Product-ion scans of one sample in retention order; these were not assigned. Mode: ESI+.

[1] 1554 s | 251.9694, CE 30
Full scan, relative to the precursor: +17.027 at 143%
#m/z,Abundance
102.127,999
71.328,234
171.415,215
56.409,209
136.071,204

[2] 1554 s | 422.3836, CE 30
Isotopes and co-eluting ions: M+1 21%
#m/z,Abundance
80.553,999
178.815,894
142.812,891
376.825,849
73.833,791
67.568,783
76.392,757

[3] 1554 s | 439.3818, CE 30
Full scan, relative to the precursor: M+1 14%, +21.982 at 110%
#m/z,Abundance
72.482,999
241.483,864
66.190,789
84.119,778
89.252,765
50.952,747
335.669,746
67.149,719

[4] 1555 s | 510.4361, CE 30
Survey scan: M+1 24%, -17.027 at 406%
#m/z,Abundance
81.816,999
147.573,979
274.110,941
480.383,931
461.674,820

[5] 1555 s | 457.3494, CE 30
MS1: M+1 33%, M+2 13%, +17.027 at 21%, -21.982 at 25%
#m/z,Abundance
457.352,999
165.167,197
421.240,186
329.341,182

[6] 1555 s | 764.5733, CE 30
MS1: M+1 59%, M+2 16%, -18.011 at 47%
#m/z,Abundance
102.127,999

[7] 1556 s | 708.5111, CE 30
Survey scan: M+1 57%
#m/z,Abundance
551.329,999
495.269,862
607.394,506
104.915,239

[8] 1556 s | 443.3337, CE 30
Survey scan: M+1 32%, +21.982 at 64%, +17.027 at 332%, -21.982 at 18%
#m/z,Abundance
443.336,999
302.051,133
191.176,120
178.907,116

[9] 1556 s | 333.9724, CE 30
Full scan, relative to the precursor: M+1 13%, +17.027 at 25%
#m/z,Abundance
104.992,999
74.101,390
246.149,384
227.390,362
57.258,337
54.643,288

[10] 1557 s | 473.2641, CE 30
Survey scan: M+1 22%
#m/z,Abundance
59.060,999
53.939,233
189.787,226
216.165,217

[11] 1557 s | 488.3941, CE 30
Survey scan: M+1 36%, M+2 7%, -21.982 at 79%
#m/z,Abundance
129.970,999
63.341,956
82.026,912
73.349,846
106.520,843

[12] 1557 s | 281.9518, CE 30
#m/z,Abundance
104.992,999
110.552,352
107.064,349
67.753,346
77.137,330
143.579,314

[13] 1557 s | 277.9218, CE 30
#m/z,Abundance
107.967,999
146.153,342
248.702,261
68.119,257
98.215,241
113.107,241

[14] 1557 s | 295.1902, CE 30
#m/z,Abundance
70.240,999
52.810,839
74.313,826
222.355,803
128.762,794
165.887,760
54.531,720

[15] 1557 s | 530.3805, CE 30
#m/z,Abundance
140.105,999
337.161,916
271.058,894
59.918,805

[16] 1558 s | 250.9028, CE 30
#m/z,Abundance
132.138,999
133.141,902
118.122,475
80.947,415
107.967,329

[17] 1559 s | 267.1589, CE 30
#m/z,Abundance
86.972,999
104.053,849
109.014,836
142.123,792

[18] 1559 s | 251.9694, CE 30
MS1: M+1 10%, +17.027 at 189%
#m/z,Abundance
102.128,999
95.056,194
75.032,174

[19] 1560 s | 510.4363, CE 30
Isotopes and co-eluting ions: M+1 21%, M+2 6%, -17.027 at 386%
#m/z,Abundance
436.651,999
471.719,879
71.447,873
139.316,845
100.811,801

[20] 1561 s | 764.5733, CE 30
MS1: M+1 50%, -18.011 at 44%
#m/z,Abundance
102.128,999

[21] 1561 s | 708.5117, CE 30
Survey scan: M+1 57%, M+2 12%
#m/z,Abundance
495.268,999
607.391,781
551.329,703
95.975,294
688.310,278
470.002,267

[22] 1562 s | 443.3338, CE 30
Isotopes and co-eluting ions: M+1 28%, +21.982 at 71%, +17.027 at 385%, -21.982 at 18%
#m/z,Abundance
443.333,999
244.957,159
387.068,141
101.879,128

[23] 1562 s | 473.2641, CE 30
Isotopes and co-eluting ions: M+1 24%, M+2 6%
#m/z,Abundance
59.060,999
102.128,198
259.106,197
437.242,183

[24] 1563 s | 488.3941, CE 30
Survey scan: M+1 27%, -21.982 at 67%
#m/z,Abundance
85.241,999
143.630,794
52.600,766

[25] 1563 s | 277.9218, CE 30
#m/z,Abundance
107.966,999
172.898,198
109.311,172
133.388,161

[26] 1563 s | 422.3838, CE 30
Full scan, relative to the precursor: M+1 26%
#m/z,Abundance
107.967,999
260.919,843
119.860,757
58.948,737

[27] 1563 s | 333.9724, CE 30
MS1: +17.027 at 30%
#m/z,Abundance
104.992,999
115.711,695
166.699,659
53.610,633
75.499,557

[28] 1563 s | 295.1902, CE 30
#m/z,Abundance
135.217,999
55.975,862
67.390,809
99.495,772
220.286,772
149.593,770
60.502,732
274.832,699

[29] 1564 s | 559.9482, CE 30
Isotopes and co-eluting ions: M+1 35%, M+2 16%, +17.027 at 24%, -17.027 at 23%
#m/z,Abundance
543.907,999
525.890,594
368.700,409
391.056,400
145.029,384
122.081,368
285.162,355
229.007,353

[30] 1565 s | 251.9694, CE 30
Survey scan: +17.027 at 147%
#m/z,Abundance
102.127,999
66.123,224

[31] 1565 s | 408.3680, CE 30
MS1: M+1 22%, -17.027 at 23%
#m/z,Abundance
59.540,999
382.772,819
114.799,811
86.242,796
50.904,736
84.434,704

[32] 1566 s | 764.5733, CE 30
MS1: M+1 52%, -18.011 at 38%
#m/z,Abundance
102.128,999

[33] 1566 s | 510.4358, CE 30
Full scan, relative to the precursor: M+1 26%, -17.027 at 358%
#m/z,Abundance
89.060,999
251.105,690
422.242,567
102.127,559
327.272,528

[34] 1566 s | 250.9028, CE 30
#m/z,Abundance
133.141,999
132.138,896
118.123,446
52.829,211
65.750,207
57.775,199

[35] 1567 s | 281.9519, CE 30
#m/z,Abundance
104.992,999
240.786,466
52.458,434
219.373,423
175.080,377
82.520,373
126.621,367
62.575,355
240.717,349
121.761,346

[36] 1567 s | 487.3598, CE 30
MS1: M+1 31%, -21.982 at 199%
#m/z,Abundance
487.364,999
113.999,178
95.409,175
52.166,164
70.395,162

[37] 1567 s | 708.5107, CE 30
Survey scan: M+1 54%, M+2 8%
#m/z,Abundance
495.267,999
551.330,931
607.391,693
663.449,565
579.585,346
287.288,273
247.251,255
85.066,240
156.104,237

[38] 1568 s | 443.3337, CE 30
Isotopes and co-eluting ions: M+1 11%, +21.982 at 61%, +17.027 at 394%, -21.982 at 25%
#m/z,Abundance
443.334,999
120.727,146
56.642,144
53.615,142
52.384,124

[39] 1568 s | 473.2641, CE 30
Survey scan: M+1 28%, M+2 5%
#m/z,Abundance
59.060,999
133.404,278
233.466,259
122.773,235
53.985,219
57.306,206

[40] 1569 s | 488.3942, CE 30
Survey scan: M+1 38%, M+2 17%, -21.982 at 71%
#m/z,Abundance
458.433,999
61.139,907
58.573,828
300.419,822
59.780,764
74.246,744

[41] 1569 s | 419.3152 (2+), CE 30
#m/z,Abundance
671.625,999
151.303,950
115.998,934
149.024,852

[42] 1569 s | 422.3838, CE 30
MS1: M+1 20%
#m/z,Abundance
51.014,999
57.465,999
284.534,890
64.375,886
69.866,850
59.711,808
68.173,800

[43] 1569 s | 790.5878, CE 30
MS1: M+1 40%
#m/z,Abundance
133.086,999
87.974,654
99.916,619
89.060,585
524.700,563
94.910,520
477.077,499

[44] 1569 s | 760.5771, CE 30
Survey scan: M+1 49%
#m/z,Abundance
89.060,999
133.086,888
177.113,465
563.794,400
184.073,348

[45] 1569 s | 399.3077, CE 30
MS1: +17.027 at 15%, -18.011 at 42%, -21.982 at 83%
#m/z,Abundance
399.309,999
92.902,324
79.000,302

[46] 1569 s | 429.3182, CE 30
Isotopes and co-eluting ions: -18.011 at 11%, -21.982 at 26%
#m/z,Abundance
429.321,999
59.060,231
152.032,228
58.088,220
80.081,211

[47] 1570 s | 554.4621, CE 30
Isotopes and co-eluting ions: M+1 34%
#m/z,Abundance
77.108,999
461.698,941

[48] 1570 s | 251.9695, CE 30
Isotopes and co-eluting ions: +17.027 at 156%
#m/z,Abundance
102.127,999
88.112,318
67.648,287
56.708,267
64.404,248

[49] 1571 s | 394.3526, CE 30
#m/z,Abundance
195.122,999
166.357,912
213.392,847
108.993,841
85.074,831
91.650,819
70.703,790
85.286,734
62.436,710
62.282,683

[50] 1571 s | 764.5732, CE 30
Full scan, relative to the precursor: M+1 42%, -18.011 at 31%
#m/z,Abundance
102.127,999

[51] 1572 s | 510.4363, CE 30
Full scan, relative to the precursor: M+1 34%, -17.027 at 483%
#m/z,Abundance
149.860,999
127.005,971
259.989,916
166.134,866

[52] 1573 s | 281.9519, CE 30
#m/z,Abundance
104.992,999
219.507,407
69.680,379
166.531,370
56.188,359
145.681,343
79.782,332
55.133,328
87.030,327

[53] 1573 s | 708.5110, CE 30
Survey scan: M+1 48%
#m/z,Abundance
495.267,999
551.330,943
607.388,574
496.274,253

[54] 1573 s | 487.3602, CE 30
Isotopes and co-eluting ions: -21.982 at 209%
#m/z,Abundance
487.363,999
115.008,142
97.237,141
104.900,138

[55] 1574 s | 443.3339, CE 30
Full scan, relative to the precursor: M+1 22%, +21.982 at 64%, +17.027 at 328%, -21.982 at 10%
#m/z,Abundance
443.333,999
314.743,150
180.076,143
322.881,123

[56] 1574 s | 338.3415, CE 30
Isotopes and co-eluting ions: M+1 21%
#m/z,Abundance
338.343,999
256.262,437
104.993,317
157.809,316

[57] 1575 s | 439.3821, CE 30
#m/z,Abundance
74.741,999
86.579,770
58.764,766
307.395,764
74.735,740
50.897,736
54.950,736

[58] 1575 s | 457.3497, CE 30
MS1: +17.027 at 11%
#m/z,Abundance
457.352,999
147.439,194
72.203,182
71.620,178
102.538,172

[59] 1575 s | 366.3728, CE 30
#m/z,Abundance
366.374,999
284.297,669
226.216,525
207.160,521

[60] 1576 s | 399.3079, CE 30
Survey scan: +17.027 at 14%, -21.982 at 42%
#m/z,Abundance
399.309,999
70.358,286
65.765,267
119.380,267
104.018,236
72.252,235

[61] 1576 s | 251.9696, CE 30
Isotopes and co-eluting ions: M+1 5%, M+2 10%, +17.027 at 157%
#m/z,Abundance
102.128,999
198.717,350
220.726,343
83.591,295
68.942,282

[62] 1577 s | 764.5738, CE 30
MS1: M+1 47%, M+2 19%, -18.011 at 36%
#m/z,Abundance
102.127,999
127.990,59

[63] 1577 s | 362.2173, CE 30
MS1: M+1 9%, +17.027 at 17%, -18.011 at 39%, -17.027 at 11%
#m/z,Abundance
266.074,999
290.685,935
289.878,923
120.109,782

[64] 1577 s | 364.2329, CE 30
#m/z,Abundance
104.992,999
90.492,596
58.600,581
152.701,541
59.510,533
139.456,531
60.704,511
88.113,503
65.367,500
134.759,485

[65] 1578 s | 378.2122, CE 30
#m/z,Abundance
95.420,999
69.760,986
53.528,971
105.822,967
70.812,904
254.961,850
106.953,842
247.580,839
327.956,821
136.749,792

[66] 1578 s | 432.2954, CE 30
#m/z,Abundance
88.112,999
305.719,553
159.064,540
122.098,502
53.902,449

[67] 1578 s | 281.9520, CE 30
#m/z,Abundance
104.992,999
81.734,298
173.762,268
193.817,267
89.043,256
56.177,249
69.417,238

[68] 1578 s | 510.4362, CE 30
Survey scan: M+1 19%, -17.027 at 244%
#m/z,Abundance
227.241,999
502.602,940
226.088,926
118.121,920

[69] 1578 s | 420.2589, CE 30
#m/z,Abundance
65.538,999
52.680,960
101.515,873
67.682,833
395.410,786

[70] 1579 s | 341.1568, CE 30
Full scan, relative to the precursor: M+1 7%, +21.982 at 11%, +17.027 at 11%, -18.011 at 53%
#m/z,Abundance
51.552,999
57.293,870
87.593,820
234.225,819
165.665,810
202.677,770
193.737,760

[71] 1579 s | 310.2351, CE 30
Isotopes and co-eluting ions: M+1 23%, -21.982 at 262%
#m/z,Abundance
310.238,999
140.857,737
301.083,699
125.057,685

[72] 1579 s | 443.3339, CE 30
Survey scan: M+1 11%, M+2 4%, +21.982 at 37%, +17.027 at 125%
#m/z,Abundance
443.335,999
59.060,154
194.010,95
407.434,93

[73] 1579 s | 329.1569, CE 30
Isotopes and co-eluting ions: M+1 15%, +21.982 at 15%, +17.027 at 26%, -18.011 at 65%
#m/z,Abundance
59.060,999
88.112,959
104.993,922
93.061,901
84.929,819

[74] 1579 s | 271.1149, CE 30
#m/z,Abundance
104.992,999
107.967,776
154.120,578
140.105,570
187.978,286

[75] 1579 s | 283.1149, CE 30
#m/z,Abundance
104.992,999
118.971,529
117.262,258

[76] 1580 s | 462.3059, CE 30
#m/z,Abundance
88.112,999
102.127,814
54.107,512
312.609,495
267.358,449
177.282,446
149.504,437
174.315,420
64.235,409

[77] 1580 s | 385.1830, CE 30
#m/z,Abundance
97.065,999
109.064,941
123.041,557
137.057,521
163.962,512

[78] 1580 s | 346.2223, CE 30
#m/z,Abundance
156.132,999
93.873,957
181.207,934
175.011,884

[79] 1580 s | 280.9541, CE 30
#m/z,Abundance
104.992,999
50.307,82
129.786,81
71.808,80
106.536,72

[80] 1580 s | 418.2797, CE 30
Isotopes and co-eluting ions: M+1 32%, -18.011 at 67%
#m/z,Abundance
88.112,999
334.487,567
252.034,520
142.197,513
136.754,483
53.846,475

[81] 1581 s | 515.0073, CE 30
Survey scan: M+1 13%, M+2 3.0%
#m/z,Abundance
186.995,999
268.998,595
104.992,398

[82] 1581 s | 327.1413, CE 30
#m/z,Abundance
247.076,999
168.201,987
218.994,922
267.858,807

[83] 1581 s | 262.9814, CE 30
#m/z,Abundance
132.138,999
104.992,736
146.154,145
141.136,63

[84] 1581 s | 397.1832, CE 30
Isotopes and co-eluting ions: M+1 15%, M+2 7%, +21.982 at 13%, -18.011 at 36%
#m/z,Abundance
209.077,999
115.827,626
85.821,622
347.602,616
64.498,610
50.095,591
92.628,568
189.847,565

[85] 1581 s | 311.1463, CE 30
#m/z,Abundance
133.307,999
137.095,887
64.608,860
86.258,804
134.290,800

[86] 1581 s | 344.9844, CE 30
#m/z,Abundance
104.992,999
262.982,408
88.112,200
129.887,126
123.042,110
237.238,99

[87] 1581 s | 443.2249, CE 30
#m/z,Abundance
59.060,999
283.700,897
150.918,744

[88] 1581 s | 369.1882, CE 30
#m/z,Abundance
104.992,999
146.912,281
88.112,206
100.083,203
142.867,173

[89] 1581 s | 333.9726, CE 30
#m/z,Abundance
104.992,999
56.793,371
176.239,367
97.056,364
129.396,361
101.298,349

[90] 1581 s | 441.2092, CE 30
#m/z,Abundance
86.833,999
90.800,958
59.100,897
53.528,896
261.298,886

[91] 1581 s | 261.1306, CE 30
#m/z,Abundance
261.132,999
67.133,409
84.321,401
89.235,375

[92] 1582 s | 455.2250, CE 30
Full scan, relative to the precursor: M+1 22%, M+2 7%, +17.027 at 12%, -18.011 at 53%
#m/z,Abundance
120.654,999
330.781,841
455.231,780
226.654,753

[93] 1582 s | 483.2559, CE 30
#m/z,Abundance
133.086,999
89.060,797
341.763,554
429.809,502

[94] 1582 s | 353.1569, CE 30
#m/z,Abundance
104.992,999
186.996,734
107.966,290
54.021,262

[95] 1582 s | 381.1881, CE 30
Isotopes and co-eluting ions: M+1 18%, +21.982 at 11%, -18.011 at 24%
#m/z,Abundance
381.188,999
358.283,571
252.896,482
139.011,471

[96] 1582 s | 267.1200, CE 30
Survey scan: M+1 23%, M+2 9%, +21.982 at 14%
#m/z,Abundance
267.119,999
213.362,295

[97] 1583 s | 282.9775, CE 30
#m/z,Abundance
104.992,999
118.972,288
120.998,79
277.914,75
94.867,71
117.887,63

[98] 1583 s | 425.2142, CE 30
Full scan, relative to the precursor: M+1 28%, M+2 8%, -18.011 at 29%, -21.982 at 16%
#m/z,Abundance
425.210,999
303.722,807
351.434,765

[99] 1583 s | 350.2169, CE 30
#m/z,Abundance
104.992,999
186.995,872
268.999,70

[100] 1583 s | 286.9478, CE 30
#m/z,Abundance
104.992,999
146.912,265
69.176,233
79.188,227
120.788,220
78.110,193

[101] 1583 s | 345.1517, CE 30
#m/z,Abundance
104.992,999
262.981,376
197.077,127
59.060,117
126.138,87
222.206,79

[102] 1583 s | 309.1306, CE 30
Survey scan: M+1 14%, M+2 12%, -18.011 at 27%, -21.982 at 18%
#m/z,Abundance
309.131,999
216.123,271
96.921,255
212.866,252

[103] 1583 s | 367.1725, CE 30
#m/z,Abundance
104.992,999
120.987,533
120.966,407
123.042,286

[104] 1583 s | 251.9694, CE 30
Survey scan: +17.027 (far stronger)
#m/z,Abundance
78.833,999
248.556,994
201.365,951
176.120,931
112.433,887
86.336,863

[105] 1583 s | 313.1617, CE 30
#m/z,Abundance
62.982,999
181.084,468
313.160,395
59.061,266

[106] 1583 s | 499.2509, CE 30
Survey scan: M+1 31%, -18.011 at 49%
#m/z,Abundance
123.041,999
460.922,922
89.125,772
102.034,727

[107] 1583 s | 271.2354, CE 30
#m/z,Abundance
104.992,999
107.966,480
186.995,111
106.996,103
154.120,101
108.065,83
197.081,79

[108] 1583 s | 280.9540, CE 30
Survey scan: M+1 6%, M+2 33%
#m/z,Abundance
104.992,999
105.995,50

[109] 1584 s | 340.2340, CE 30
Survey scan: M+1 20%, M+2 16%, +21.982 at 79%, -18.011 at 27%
#m/z,Abundance
171.113,999
340.235,934
86.060,685
296.778,119
51.065,98

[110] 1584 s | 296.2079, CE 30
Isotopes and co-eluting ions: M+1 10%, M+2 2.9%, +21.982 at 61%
#m/z,Abundance
296.208,999
211.155,245
128.953,128
132.986,100
235.882,82

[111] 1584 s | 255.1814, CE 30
#m/z,Abundance
255.182,999
173.018,724
170.129,497
104.992,430
153.051,334
102.930,289

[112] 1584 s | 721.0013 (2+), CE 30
#m/z,Abundance
228.983,999
392.990,291
1070.483,94
685.371,90
623.503,74
561.876,67

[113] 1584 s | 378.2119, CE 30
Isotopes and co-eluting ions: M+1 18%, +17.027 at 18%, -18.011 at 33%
#m/z,Abundance
128.953,999
204.550,325
76.488,311
167.318,306
67.951,304
93.837,265

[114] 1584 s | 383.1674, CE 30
#m/z,Abundance
62.259,999
71.954,999
218.321,994
231.130,944

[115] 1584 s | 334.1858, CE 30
#m/z,Abundance
70.997,999
97.065,950
99.036,935
214.113,934

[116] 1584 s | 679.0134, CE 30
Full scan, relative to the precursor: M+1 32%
#m/z,Abundance
426.609,999
146.702,985
335.113,902

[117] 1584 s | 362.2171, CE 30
#m/z,Abundance
104.992,999
59.060,77
338.037,55
280.955,54
116.146,47

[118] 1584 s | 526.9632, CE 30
#m/z,Abundance
104.992,999
186.995,530
280.953,404
133.086,398
89.060,296

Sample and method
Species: Caenorhabditis elegans
Instrument: Thermo Orbitrap ID-X Tribrid
Study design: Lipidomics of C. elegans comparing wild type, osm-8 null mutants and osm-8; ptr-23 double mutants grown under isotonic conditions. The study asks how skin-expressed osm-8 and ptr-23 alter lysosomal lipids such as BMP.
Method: positive mode lipidomics, C18
Genotype: wild type
Medium: NGM plates with OP50, 51 mM NaCl
Material: whole worms (day 1 adults)
Time: day 1 adult
Project: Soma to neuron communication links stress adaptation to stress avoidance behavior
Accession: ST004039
